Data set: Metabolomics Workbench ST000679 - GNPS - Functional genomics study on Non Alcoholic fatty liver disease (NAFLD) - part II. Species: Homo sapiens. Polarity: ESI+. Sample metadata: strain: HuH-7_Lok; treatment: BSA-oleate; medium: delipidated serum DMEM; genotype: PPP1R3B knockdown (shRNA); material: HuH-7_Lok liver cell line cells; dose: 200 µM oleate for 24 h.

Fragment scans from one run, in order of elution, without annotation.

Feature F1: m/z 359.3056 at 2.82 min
BEGIN PEAKS
88.0484 | 48
121.0975 | 39
249.2460 | 52
265.2475 | 79
266.2592 | 71
267.2624 | 90
299.2770 | 138
301.1437 | 354
324.2028 | 55
339.3013 | 47
341.2860 | 72
341.3018 | 217
342.0984 | 204
359.3024 | 999
END PEAKS

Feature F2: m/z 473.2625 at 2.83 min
BEGIN PEAKS
59.0623 | 146
174.1499 | 28
188.9676 | 14
203.0275 | 8
209.0760 | 31
336.1873 | 29
413.2134 | 16
413.2463 | 38
413.2709 | 97
432.2323 | 22
456.3634 | 79
473.2624 | 999
END PEAKS

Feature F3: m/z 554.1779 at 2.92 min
BEGIN PEAKS
207.0378 | 83
223.0632 | 244
266.9955 | 195
281.0515 | 238
297.0800 | 55
355.0725 | 623
371.0992 | 999
420.1878 | 135
494.2468 | 47
519.1281 | 64
537.1411 | 102
537.4318 | 78
552.4739 | 54
554.1725 | 304
END PEAKS

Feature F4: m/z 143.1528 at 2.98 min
BEGIN PEAKS
59.0633 | 91
60.0480 | 15
84.0805 | 80
101.0357 | 8
101.1089 | 140
102.0926 | 65
143.1545 | 999
END PEAKS

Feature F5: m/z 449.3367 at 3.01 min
BEGIN PEAKS
59.0624 | 443
184.0735 | 47
367.2792 | 13
368.3382 | 27
386.3251 | 27
386.3619 | 100
386.3861 | 9
414.3498 | 75
414.3824 | 38
432.2289 | 19
449.3397 | 999
END PEAKS

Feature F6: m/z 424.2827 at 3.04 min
BEGIN PEAKS
96.9906 | 18
222.1216 | 26
237.1469 | 327
239.1463 | 27
265.1392 | 18
266.1498 | 105
297.2602 | 18
310.1284 | 12
323.2252 | 32
407.3241 | 33
407.3429 | 32
422.2631 | 81
422.2883 | 15
424.2828 | 999
END PEAKS

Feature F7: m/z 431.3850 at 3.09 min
BEGIN PEAKS
59.0624 | 71
89.1128 | 14
95.0889 | 25
97.0981 | 15
163.1599 | 26
173.1320 | 62
182.1698 | 21
209.1823 | 107
226.1693 | 34
228.1960 | 62
244.1936 | 177
321.2228 | 27
350.2787 | 38
431.3821 | 999
END PEAKS

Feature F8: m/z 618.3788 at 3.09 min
BEGIN PEAKS
88.1123 | 195
119.0876 | 22
161.1394 | 6
466.1873 | 22
601.3743 | 37
618.3846 | 999
END PEAKS

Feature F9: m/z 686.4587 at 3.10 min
BEGIN PEAKS
149.0238 | 320
167.0318 | 73
205.0854 | 109
221.1727 | 95
266.1718 | 65
279.1609 | 439
301.1381 | 141
341.9654 | 49
391.2850 | 999
408.3100 | 785
429.0739 | 44
626.1930 | 173
669.5142 | 55
686.4687 | 570
END PEAKS

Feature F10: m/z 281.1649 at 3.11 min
BEGIN PEAKS
121.0283 | 23
122.0310 | 34
123.0339 | 36
149.0232 | 548
150.0263 | 826
151.0286 | 999
205.0844 | 53
206.0881 | 86
207.0911 | 205
239.1554 | 38
281.1656 | 317
END PEAKS

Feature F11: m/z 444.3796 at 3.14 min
BEGIN PEAKS
59.0636 | 342
185.1101 | 27
301.1382 | 36
309.2109 | 213
310.2141 | 550
324.2342 | 27
363.2929 | 29
384.2423 | 75
384.2701 | 30
409.3798 | 19
426.2624 | 31
427.2989 | 33
427.3735 | 68
444.3800 | 999
END PEAKS

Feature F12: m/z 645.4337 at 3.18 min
BEGIN PEAKS
301.1412 | 999
367.2821 | 129
645.4356 | 350
END PEAKS

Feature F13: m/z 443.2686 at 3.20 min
BEGIN PEAKS
309.2097 | 831
323.2257 | 999
324.2292 | 41
341.2419 | 40
353.2501 | 21
383.2520 | 322
443.2669 | 869
END PEAKS

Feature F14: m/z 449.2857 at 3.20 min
BEGIN PEAKS
59.0619 | 399
104.9922 | 77
149.0357 | 23
184.0699 | 27
307.2403 | 90
315.2198 | 62
367.2819 | 999
389.2597 | 283
389.2796 | 68
431.3573 | 22
449.2815 | 328
END PEAKS

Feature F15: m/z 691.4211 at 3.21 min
BEGIN PEAKS
301.1411 | 259
345.2125 | 30
346.2291 | 27
347.2111 | 49
413.2674 | 999
576.5112 | 22
630.4854 | 25
631.4826 | 262
691.4250 | 714
END PEAKS

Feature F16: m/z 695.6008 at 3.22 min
BEGIN PEAKS
59.0620 | 31
350.3051 | 29
351.3067 | 999
580.5353 | 78
580.5636 | 25
695.5973 | 358
END PEAKS

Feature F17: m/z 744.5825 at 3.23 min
BEGIN PEAKS
177.1094 | 12
184.0804 | 12
400.3214 | 19
400.3477 | 40
572.4268 | 13
603.4788 | 13
603.5196 | 76
629.5345 | 16
684.4089 | 12
684.4754 | 17
727.5385 | 29
727.5625 | 49
727.5890 | 30
744.5749 | 999
END PEAKS

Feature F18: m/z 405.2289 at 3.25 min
BEGIN PEAKS
323.2263 | 999
345.2188 | 147
364.2574 | 142
387.3381 | 35
405.2320 | 911
END PEAKS

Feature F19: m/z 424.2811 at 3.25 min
BEGIN PEAKS
237.1494 | 106
266.1476 | 33
323.2255 | 999
364.2527 | 63
383.2462 | 80
383.2765 | 83
407.3326 | 22
424.2828 | 243
END PEAKS

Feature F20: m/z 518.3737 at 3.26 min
BEGIN PEAKS
159.0661 | 570
379.3289 | 483
381.2794 | 132
381.3024 | 999
429.3245 | 490
441.3171 | 662
458.1636 | 145
458.1862 | 241
477.3472 | 148
483.3586 | 148
500.3504 | 579
500.3699 | 151
501.3596 | 151
501.4117 | 202
END PEAKS

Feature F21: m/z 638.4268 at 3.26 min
BEGIN PEAKS
59.0622 | 120
339.2838 | 20
525.2161 | 5
526.1796 | 19
526.1920 | 5
581.2539 | 17
582.2255 | 23
582.2548 | 56
603.5183 | 19
621.3166 | 27
638.4255 | 999
END PEAKS

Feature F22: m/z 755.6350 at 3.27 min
BEGIN PEAKS
59.0633 | 80
329.2404 | 206
365.1370 | 123
411.2416 | 152
411.2581 | 180
635.2930 | 210
636.2859 | 81
637.3115 | 81
659.3065 | 66
695.4200 | 79
695.5075 | 727
738.3779 | 87
738.4115 | 139
755.6379 | 999
END PEAKS

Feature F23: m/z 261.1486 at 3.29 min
BEGIN PEAKS
98.9751 | 999
99.9796 | 173
134.1014 | 62
140.0001 | 205
159.0048 | 135
159.0315 | 168
159.9995 | 68
160.0393 | 152
177.0656 | 249
184.0666 | 36
200.0487 | 75
219.0900 | 118
226.1827 | 120
244.1969 | 271
END PEAKS

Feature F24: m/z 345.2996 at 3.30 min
BEGIN PEAKS
95.0844 | 102
153.0696 | 84
181.0111 | 69
253.2538 | 266
262.9806 | 83
285.1663 | 333
304.1595 | 104
326.2451 | 77
327.2095 | 108
327.2868 | 999
328.0142 | 123
328.0825 | 734
328.2059 | 108
345.3030 | 593
END PEAKS

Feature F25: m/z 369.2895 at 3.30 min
BEGIN PEAKS
59.0614 | 36
85.1027 | 25
88.1132 | 95
147.1185 | 33
164.9540 | 35
301.1310 | 47
301.1467 | 29
324.3275 | 999
327.0793 | 61
351.3207 | 63
369.2844 | 578
END PEAKS

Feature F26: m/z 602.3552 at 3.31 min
BEGIN PEAKS
166.0191 | 49
193.0639 | 8
217.0547 | 8
219.1746 | 25
261.0398 | 14
324.2876 | 10
480.2125 | 24
481.1982 | 18
482.2226 | 70
542.1437 | 19
542.2185 | 52
542.2842 | 26
542.3500 | 65
602.3575 | 999
END PEAKS

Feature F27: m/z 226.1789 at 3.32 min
BEGIN PEAKS
55.0597 | 351
93.0741 | 348
107.0868 | 350
109.1066 | 376
110.1010 | 378
121.1039 | 478
131.0836 | 604
143.1532 | 839
163.1469 | 501
173.1291 | 999
191.1384 | 498
208.1612 | 487
209.1380 | 582
209.1556 | 903
END PEAKS

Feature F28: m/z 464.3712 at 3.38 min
BEGIN PEAKS
74.0977 | 355
141.1224 | 11
149.0285 | 11
207.0309 | 52
223.0554 | 54
341.0173 | 67
343.0259 | 42
405.2298 | 27
405.2688 | 27
423.3231 | 429
429.0784 | 28
464.3774 | 999
END PEAKS

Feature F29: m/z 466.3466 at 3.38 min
BEGIN PEAKS
59.0621 | 343
74.0969 | 12
149.0226 | 25
273.2573 | 11
302.1356 | 18
324.2211 | 31
343.0063 | 19
365.2097 | 10
406.2255 | 83
408.2934 | 451
431.0966 | 14
449.3765 | 54
466.3493 | 999
END PEAKS

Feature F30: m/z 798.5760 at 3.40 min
BEGIN PEAKS
136.0404 | 60
149.0220 | 122
167.0337 | 33
261.1481 | 25
273.2586 | 42
279.1563 | 64
391.2833 | 776
408.2925 | 999
798.5735 | 248
END PEAKS

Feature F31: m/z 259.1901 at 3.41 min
BEGIN PEAKS
71.0479 | 29
88.1100 | 65
89.1149 | 33
97.9919 | 77
98.9758 | 619
140.0660 | 92
154.9349 | 65
158.0149 | 999
171.1480 | 68
175.1073 | 69
199.0304 | 110
200.1254 | 171
218.0944 | 26
242.1193 | 27
END PEAKS

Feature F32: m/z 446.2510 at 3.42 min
BEGIN PEAKS
59.0664 | 44
271.9898 | 32
297.0871 | 83
313.2679 | 68
364.2073 | 37
364.2263 | 184
401.3377 | 164
405.2497 | 107
405.3102 | 170
411.3100 | 107
429.2570 | 60
429.3039 | 160
429.3272 | 60
446.2466 | 999
END PEAKS

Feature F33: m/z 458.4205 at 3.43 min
BEGIN PEAKS
59.0629 | 66
88.1127 | 999
153.0154 | 71
291.2314 | 43
315.1857 | 147
398.2994 | 133
399.2409 | 51
410.3097 | 51
423.3063 | 39
423.3423 | 97
423.3575 | 167
441.3235 | 245
441.3584 | 67
458.4183 | 948
END PEAKS

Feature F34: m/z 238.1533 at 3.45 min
BEGIN PEAKS
84.0828 | 637
127.0842 | 99
137.0629 | 155
137.0819 | 155
153.0941 | 163
154.0574 | 82
154.1000 | 314
155.0811 | 164
193.1576 | 92
196.1151 | 385
196.1459 | 473
203.0916 | 188
221.1547 | 523
238.1544 | 999
END PEAKS

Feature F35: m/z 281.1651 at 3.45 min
BEGIN PEAKS
121.0249 | 25
122.0308 | 28
123.0327 | 34
149.0221 | 563
150.0259 | 835
151.0282 | 999
205.0824 | 41
206.0921 | 85
207.0910 | 203
281.1635 | 337
END PEAKS

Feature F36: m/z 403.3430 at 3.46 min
BEGIN PEAKS
59.0622 | 27
119.0702 | 42
244.1872 | 29
267.2619 | 48
345.1890 | 27
385.2938 | 22
385.3357 | 999
END PEAKS

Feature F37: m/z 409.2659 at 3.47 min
BEGIN PEAKS
123.1126 | 47
136.0405 | 62
149.0235 | 999
150.0256 | 495
167.0347 | 121
168.0369 | 88
205.1955 | 51
279.1606 | 104
280.1640 | 130
299.2769 | 88
317.2859 | 128
349.2398 | 664
350.2577 | 45
392.2888 | 940
END PEAKS

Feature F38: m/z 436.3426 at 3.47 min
BEGIN PEAKS
59.0607 | 14
71.0864 | 21
149.0228 | 417
167.0331 | 49
261.1471 | 53
279.1565 | 90
353.1843 | 12
377.1233 | 23
377.1404 | 17
391.2839 | 581
401.3242 | 16
401.3468 | 25
419.3708 | 24
436.3408 | 999
END PEAKS

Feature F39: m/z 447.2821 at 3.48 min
BEGIN PEAKS
59.0618 | 170
149.0202 | 57
169.1271 | 18
243.1506 | 14
329.2244 | 67
343.0328 | 51
364.1514 | 53
373.2484 | 107
411.2338 | 38
411.2524 | 122
429.2660 | 19
430.2959 | 58
447.2821 | 999
END PEAKS

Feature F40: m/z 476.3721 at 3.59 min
BEGIN PEAKS
86.0719 | 139
88.0763 | 33
88.1133 | 469
89.0579 | 33
133.0905 | 35
198.1253 | 49
301.1386 | 45
310.1636 | 31
393.1579 | 52
393.2223 | 52
440.3804 | 73
459.2751 | 265
474.8696 | 19
476.3745 | 999
END PEAKS

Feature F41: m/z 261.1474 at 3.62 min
BEGIN PEAKS
98.9742 | 999
99.9776 | 329
140.0002 | 193
141.0036 | 208
158.9991 | 618
159.0282 | 105
159.0534 | 126
160.0020 | 212
160.0186 | 76
160.0357 | 61
201.0190 | 186
201.0634 | 373
202.1308 | 85
220.0202 | 71
END PEAKS

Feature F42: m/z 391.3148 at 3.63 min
BEGIN PEAKS
57.0727 | 21
71.0873 | 33
113.1327 | 27
149.0235 | 999
167.0342 | 144
261.1479 | 28
279.1598 | 92
END PEAKS

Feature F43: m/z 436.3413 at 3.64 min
BEGIN PEAKS
59.0621 | 21
113.1336 | 22
149.0230 | 400
167.0341 | 76
261.1491 | 37
279.1594 | 77
365.3246 | 26
377.1274 | 50
383.3339 | 34
391.2861 | 511
401.3401 | 34
419.3326 | 20
419.3713 | 82
436.3424 | 999
END PEAKS

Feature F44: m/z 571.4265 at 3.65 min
BEGIN PEAKS
89.0583 | 22
133.0845 | 47
177.1112 | 31
181.0750 | 11
221.1378 | 17
301.1364 | 11
341.3412 | 19
385.3736 | 21
413.2638 | 140
436.7711 | 16
554.3981 | 11
562.9165 | 270
563.4229 | 27
571.4304 | 999
END PEAKS

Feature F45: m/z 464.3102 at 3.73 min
BEGIN PEAKS
74.0970 | 497
88.1139 | 55
181.0245 | 75
382.2997 | 32
411.3736 | 20
423.3238 | 999
429.0746 | 37
429.3637 | 40
431.0910 | 28
447.1275 | 27
447.2870 | 828
END PEAKS

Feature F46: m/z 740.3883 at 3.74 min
BEGIN PEAKS
59.0665 | 6
88.1127 | 104
381.2892 | 22
382.3034 | 11
413.2661 | 13
414.2816 | 13
557.4909 | 13
625.5244 | 12
677.9164 | 5
680.3370 | 11
722.5074 | 5
723.4114 | 13
738.0300 | 7
740.3910 | 999
END PEAKS

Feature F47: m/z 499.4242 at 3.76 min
BEGIN PEAKS
59.0624 | 349
372.9761 | 17
499.4248 | 999
END PEAKS

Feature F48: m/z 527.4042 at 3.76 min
BEGIN PEAKS
57.0711 | 24
89.0615 | 86
133.0905 | 9
161.1187 | 20
177.1085 | 52
221.1422 | 47
341.1776 | 58
366.1656 | 15
384.2260 | 31
426.2601 | 65
518.8889 | 383
527.3984 | 999
END PEAKS

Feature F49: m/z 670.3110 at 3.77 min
BEGIN PEAKS
485.0848 | 24
541.1551 | 77
597.1938 | 31
597.2250 | 189
653.2812 | 999
653.3560 | 34
670.3184 | 107
END PEAKS

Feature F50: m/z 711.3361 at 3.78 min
BEGIN PEAKS
59.0615 | 55
219.1750 | 42
321.2457 | 33
413.2750 | 41
458.2695 | 26
476.2773 | 132
582.2965 | 52
582.3290 | 22
638.3824 | 149
667.1406 | 24
694.3702 | 16
702.9321 | 16
709.2554 | 57
711.3345 | 999
END PEAKS

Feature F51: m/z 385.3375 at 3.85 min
BEGIN PEAKS
59.0629 | 91
135.1142 | 50
159.1169 | 120
161.1277 | 65
173.1288 | 80
177.1277 | 48
201.1677 | 57
213.1651 | 111
255.2022 | 48
275.2711 | 93
293.2856 | 298
311.2834 | 51
367.3342 | 999
368.3842 | 49
END PEAKS

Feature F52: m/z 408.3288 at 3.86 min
BEGIN PEAKS
71.0868 | 27
113.1327 | 37
149.0227 | 999
167.0342 | 158
261.1484 | 42
279.1591 | 124
391.2846 | 731
END PEAKS

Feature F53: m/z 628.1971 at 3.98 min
BEGIN PEAKS
207.0322 | 62
223.0629 | 212
238.1530 | 40
267.0001 | 165
281.0498 | 153
297.0810 | 92
341.0181 | 131
355.0705 | 822
371.1007 | 999
429.0890 | 146
445.1220 | 263
593.1488 | 58
611.1710 | 53
628.1940 | 786
END PEAKS

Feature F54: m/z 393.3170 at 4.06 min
BEGIN PEAKS
57.0727 | 37
71.0872 | 53
113.1335 | 36
114.1364 | 29
149.0236 | 999
150.0269 | 953
151.0287 | 613
167.0342 | 125
168.0375 | 132
169.0382 | 98
262.1521 | 24
263.1549 | 30
280.1630 | 81
281.1662 | 119
END PEAKS

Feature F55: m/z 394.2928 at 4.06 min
BEGIN PEAKS
71.0870 | 40
114.1372 | 31
149.0229 | 613
150.0270 | 836
151.0282 | 999
152.0314 | 354
167.0346 | 55
168.0379 | 115
169.0388 | 138
170.0424 | 73
280.1606 | 40
281.1663 | 95
282.1688 | 112
394.2948 | 828
END PEAKS

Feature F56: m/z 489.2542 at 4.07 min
BEGIN PEAKS
99.0911 | 31
160.9917 | 85
169.0898 | 32
204.9799 | 170
222.9969 | 15
273.1170 | 85
317.1055 | 563
335.1226 | 46
377.1292 | 73
407.2843 | 14
489.2525 | 999
END PEAKS

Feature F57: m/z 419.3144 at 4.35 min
BEGIN PEAKS
57.0725 | 35
71.0870 | 142
85.1030 | 94
127.1468 | 151
149.0232 | 501
167.0334 | 68
275.1620 | 166
293.1559 | 24
293.1758 | 144
344.1941 | 32
378.2582 | 28
384.3329 | 73
402.3601 | 35
419.3181 | 999
END PEAKS

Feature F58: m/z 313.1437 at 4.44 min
BEGIN PEAKS
59.0648 | 33
65.0392 | 31
83.0881 | 24
91.0545 | 922
121.0268 | 38
149.0221 | 999
205.0871 | 457
239.0697 | 94
253.2215 | 41
296.1865 | 37
313.1463 | 578
END PEAKS

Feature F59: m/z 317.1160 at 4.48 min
BEGIN PEAKS
59.0621 | 13
88.1131 | 21
102.0929 | 10
128.9520 | 20
196.9507 | 10
211.0022 | 11
256.9612 | 117
257.0012 | 9
275.1357 | 9
282.2211 | 12
282.2538 | 22
300.1753 | 32
300.2609 | 16
317.1161 | 999
END PEAKS

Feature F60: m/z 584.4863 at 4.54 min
BEGIN PEAKS
121.0683 | 28
133.0816 | 21
156.0795 | 18
165.0926 | 15
177.0939 | 35
194.0880 | 22
313.2690 | 17
315.1761 | 15
315.1866 | 56
441.3227 | 212
492.4853 | 42
549.4057 | 28
567.4661 | 158
584.4839 | 999
END PEAKS

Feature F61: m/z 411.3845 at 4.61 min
BEGIN PEAKS
69.0719 | 29
81.0734 | 39
88.1131 | 74
109.1018 | 286
127.1137 | 77
132.1396 | 25
150.0253 | 33
310.1801 | 47
351.2806 | 40
355.2199 | 40
393.3393 | 85
393.3865 | 292
394.1986 | 64
411.3872 | 999
END PEAKS

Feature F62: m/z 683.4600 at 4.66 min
BEGIN PEAKS
500.4403 | 170
509.1886 | 32
510.1909 | 93
511.1887 | 71
511.2097 | 39
566.2506 | 56
567.2462 | 47
567.2678 | 61
621.3225 | 34
622.3181 | 98
622.3423 | 35
623.3170 | 999
624.4360 | 317
643.2958 | 31
END PEAKS

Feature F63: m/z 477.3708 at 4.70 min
BEGIN PEAKS
59.0634 | 324
159.0736 | 56
215.1430 | 114
215.1575 | 65
223.0488 | 248
271.2059 | 82
279.1159 | 157
305.0182 | 77
305.0392 | 58
335.1747 | 304
361.0953 | 147
361.1194 | 84
417.1557 | 999
460.2761 | 214
END PEAKS

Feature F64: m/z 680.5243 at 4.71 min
BEGIN PEAKS
59.0627 | 575
60.0650 | 56
184.0724 | 202
223.0507 | 24
271.2058 | 24
279.1130 | 28
335.1747 | 46
453.1225 | 46
509.1857 | 205
565.2484 | 154
621.3097 | 999
622.3110 | 51
678.1969 | 68
680.5273 | 237
END PEAKS

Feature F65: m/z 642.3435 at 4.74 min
BEGIN PEAKS
511.1907 | 25
512.1859 | 60
513.1983 | 83
568.2629 | 37
569.2640 | 99
624.3210 | 70
625.3220 | 999
642.3463 | 200
END PEAKS

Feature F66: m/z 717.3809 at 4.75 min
BEGIN PEAKS
97.0763 | 195
184.0733 | 45
335.1846 | 8
576.5150 | 16
717.3865 | 999
END PEAKS

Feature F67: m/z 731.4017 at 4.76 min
BEGIN PEAKS
111.0913 | 406
184.0720 | 247
185.0734 | 37
572.4698 | 13
621.3117 | 19
643.2984 | 43
713.4543 | 15
713.5052 | 10
731.3969 | 999
END PEAKS

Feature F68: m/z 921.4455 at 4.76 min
BEGIN PEAKS
301.1389 | 182
643.2923 | 999
921.4446 | 637
END PEAKS

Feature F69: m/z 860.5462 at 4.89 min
BEGIN PEAKS
184.0736 | 18
361.2737 | 559
385.2735 | 561
671.5024 | 23
802.5744 | 12
802.5994 | 19
807.4953 | 58
825.5033 | 188
843.5198 | 300
843.6557 | 12
860.5549 | 999
END PEAKS

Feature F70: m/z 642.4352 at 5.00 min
BEGIN PEAKS
105.0702 | 92
385.2826 | 26
385.3069 | 43
505.3459 | 187
582.2768 | 53
584.3442 | 32
607.4944 | 32
625.3253 | 98
625.4138 | 999
642.4403 | 208
END PEAKS

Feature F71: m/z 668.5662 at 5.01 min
BEGIN PEAKS
59.0654 | 14
89.0619 | 22
117.0926 | 15
221.1373 | 28
615.5245 | 35
623.3309 | 134
633.5187 | 41
668.5679 | 999
END PEAKS

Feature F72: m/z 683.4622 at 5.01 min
BEGIN PEAKS
59.0638 | 39
301.1408 | 19
301.1570 | 10
413.2650 | 51
470.4877 | 36
499.4943 | 19
500.4853 | 19
514.4655 | 6
623.3182 | 45
623.3466 | 21
624.4792 | 21
624.5049 | 21
666.5045 | 22
683.4707 | 999
END PEAKS

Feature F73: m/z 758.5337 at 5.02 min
BEGIN PEAKS
184.0730 | 76
339.2833 | 17
573.4915 | 95
599.5048 | 34
599.5281 | 23
617.5159 | 169
617.5443 | 27
639.4545 | 59
698.5374 | 267
700.5000 | 85
700.5223 | 38
740.5082 | 21
740.5469 | 46
758.5416 | 999
END PEAKS

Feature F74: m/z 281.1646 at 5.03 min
BEGIN PEAKS
121.0283 | 40
122.0326 | 30
123.0334 | 27
149.0230 | 557
150.0258 | 952
151.0277 | 999
205.0891 | 48
206.0896 | 95
207.0901 | 198
281.1664 | 291
END PEAKS

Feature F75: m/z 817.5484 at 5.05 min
BEGIN PEAKS
163.1119 | 29
219.1738 | 124
364.1875 | 32
470.2296 | 68
505.2257 | 34
526.2927 | 83
576.2740 | 30
632.3316 | 99
688.3945 | 343
697.5242 | 29
744.4604 | 171
799.5664 | 20
800.5222 | 92
817.5418 | 999
END PEAKS

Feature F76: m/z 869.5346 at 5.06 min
BEGIN PEAKS
131.0856 | 30
311.2304 | 34
385.2748 | 999
387.2885 | 858
505.2455 | 29
681.5552 | 67
697.4828 | 38
697.5197 | 250
697.5793 | 34
811.5944 | 64
833.5128 | 65
851.5282 | 254
851.6120 | 56
869.5417 | 922
END PEAKS

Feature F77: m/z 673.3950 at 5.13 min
BEGIN PEAKS
59.0677 | 382
184.0724 | 999
301.1372 | 639
413.2697 | 112
421.2312 | 453
638.5127 | 837
656.4878 | 425
END PEAKS

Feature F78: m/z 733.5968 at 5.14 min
BEGIN PEAKS
184.0733 | 252
455.3176 | 34
675.5409 | 999
END PEAKS

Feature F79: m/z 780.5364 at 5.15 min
BEGIN PEAKS
184.0741 | 113
264.2679 | 14
520.5121 | 23
550.3502 | 15
593.3964 | 14
622.3987 | 11
639.4946 | 31
650.4396 | 10
679.5090 | 24
682.5653 | 107
698.5461 | 15
700.5823 | 34
762.5199 | 13
780.5424 | 999
END PEAKS

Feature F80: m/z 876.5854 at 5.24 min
BEGIN PEAKS
184.0723 | 21
311.2605 | 23
339.2875 | 22
377.3109 | 24
385.2717 | 26
577.5217 | 133
599.5032 | 999
603.5264 | 30
818.5222 | 21
818.5940 | 38
859.5297 | 171
END PEAKS

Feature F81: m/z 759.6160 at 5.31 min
BEGIN PEAKS
184.0723 | 190
364.2928 | 36
574.4940 | 68
618.5256 | 43
640.4690 | 37
699.5391 | 132
701.5567 | 999
END PEAKS

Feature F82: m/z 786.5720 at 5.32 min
BEGIN PEAKS
184.0719 | 114
339.2906 | 24
357.3003 | 14
601.5069 | 16
627.5352 | 80
645.5447 | 292
726.5035 | 14
728.5224 | 661
768.5482 | 30
786.5670 | 999
END PEAKS

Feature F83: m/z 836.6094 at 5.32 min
BEGIN PEAKS
184.0723 | 104
576.5076 | 100
651.5289 | 63
705.5195 | 29
778.5366 | 999
END PEAKS

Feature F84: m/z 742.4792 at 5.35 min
BEGIN PEAKS
162.9572 | 104
184.0731 | 999
352.3647 | 43
447.3429 | 42
683.4062 | 827
END PEAKS

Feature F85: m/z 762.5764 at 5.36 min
BEGIN PEAKS
184.0737 | 144
704.5239 | 999
762.5773 | 272
END PEAKS

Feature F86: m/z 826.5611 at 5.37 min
BEGIN PEAKS
184.0731 | 411
325.2691 | 72
327.2908 | 293
337.2763 | 75
339.2959 | 76
385.2725 | 225
387.2846 | 82
643.4889 | 69
643.5364 | 69
767.4676 | 107
773.5308 | 73
808.5869 | 999
809.5172 | 125
809.5466 | 138
END PEAKS

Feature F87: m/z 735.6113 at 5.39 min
BEGIN PEAKS
184.0722 | 295
339.2890 | 58
340.2928 | 52
549.4866 | 96
550.4909 | 799
573.5345 | 21
576.5054 | 22
677.5615 | 999
END PEAKS

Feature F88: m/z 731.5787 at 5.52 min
BEGIN PEAKS
86.0976 | 22
124.9999 | 56
184.0732 | 999
185.0762 | 369
495.3308 | 22
729.2048 | 94
END PEAKS

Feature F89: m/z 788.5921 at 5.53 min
BEGIN PEAKS
184.0740 | 138
599.5029 | 20
730.5405 | 999
788.5925 | 229
END PEAKS

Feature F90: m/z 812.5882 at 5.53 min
BEGIN PEAKS
184.0736 | 112
339.2872 | 38
340.2936 | 51
625.5247 | 112
626.5208 | 162
627.5280 | 999
754.5405 | 971
END PEAKS

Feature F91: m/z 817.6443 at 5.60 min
BEGIN PEAKS
184.0726 | 127
219.1750 | 92
338.2797 | 52
339.2895 | 616
340.2921 | 490
363.2924 | 422
364.2941 | 486
628.5436 | 58
730.5391 | 999
744.4655 | 84
764.5301 | 49
782.5402 | 92
800.5557 | 499
817.6505 | 187
END PEAKS
